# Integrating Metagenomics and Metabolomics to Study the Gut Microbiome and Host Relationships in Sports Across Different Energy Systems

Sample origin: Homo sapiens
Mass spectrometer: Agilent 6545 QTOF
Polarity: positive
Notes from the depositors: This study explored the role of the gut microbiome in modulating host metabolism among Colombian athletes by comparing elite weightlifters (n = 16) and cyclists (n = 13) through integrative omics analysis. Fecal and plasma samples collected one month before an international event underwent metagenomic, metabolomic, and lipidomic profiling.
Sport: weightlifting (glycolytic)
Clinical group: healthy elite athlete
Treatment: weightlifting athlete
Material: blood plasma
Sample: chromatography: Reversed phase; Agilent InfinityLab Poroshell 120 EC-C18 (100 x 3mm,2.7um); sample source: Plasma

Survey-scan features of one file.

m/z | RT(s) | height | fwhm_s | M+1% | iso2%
790.620 | 1069 | 9.4e3 | 54 | 34 | -
745.595 | 1070 | 1.4e4 | 60 | - | -
281.248 | 1072 | 1.6e4 | 9 | 18 | -
369.352 | 1073 | 1.3e4 | 33 | 30 | -
100.957 | 1074 | 2.2e4 | 24 | 10 | -
85.942 | 1075 | 1.3e4 | 26 | - | -
116.972 | 1076 | 9.6e3 | 28 | - | -
886.501 | 1076 | 9.0e3 | 19 | 54 | -
860.498 | 1077 | 8.7e3 | 19 | 63 | 69
98.961 | 1079 | 5.6e4 | 22 | - | -
884.497 | 1079 | 1.5e4 | 19 | 59 | -
75.945 | 1081 | 3.0e4 | 25 | - | -
77.941 | 1081 | 1.2e4 | 23 | - | -
57.935 | 1082 | 1.2e4 | 23 | - | -
478.330 | 1084 | 1.4e4 | 22 | 24 | -
619.492 | 1092 | 9.7e3 | 9 | 36 | -
71.929 | 1137 | 3.6e4 | 76 | - | -
408.787 | 1137 | 8.9e3 | 38 | - | -
363.789 | 1140 | 8.7e3 | 55 | - | -
453.785 | 1141 | 1.6e4 | 37 | - | -
89.940 | 1142 | 1.5e4 | 83 | - | -
97.953 | 1167 | 9.0e3 | 41 | - | -
81.938 | 1168 | 3.9e4 | 49 | - | -
70.942 | 1168 | 2.0e4 | 51 | - | -
113.964 | 1168 | 1.7e4 | 51 | 8 | -
72.937 | 1169 | 2.5e5 | 63 | 3 | 1
105.935 | 1169 | 2.7e4 | 77 | - | -
55.935 | 1169 | 1.7e4 | 79 | - | -
99.948 | 1170 | 1.1e5 | 55 | - | -
246.862 | 1170 | 1.1e4 | 31 | - | -
90.948 | 1172 | 6.4e4 | 69 | - | -
172.862 | 1172 | 8.8e3 | 30 | - | -
73.945 | 1173 | 4.1e4 | 75 | - | -
88.932 | 1173 | 4.1e4 | 56 | - | -
190.872 | 1174 | 1.3e4 | 51 | 9 | -
106.942 | 1175 | 1.2e4 | 47 | - | -
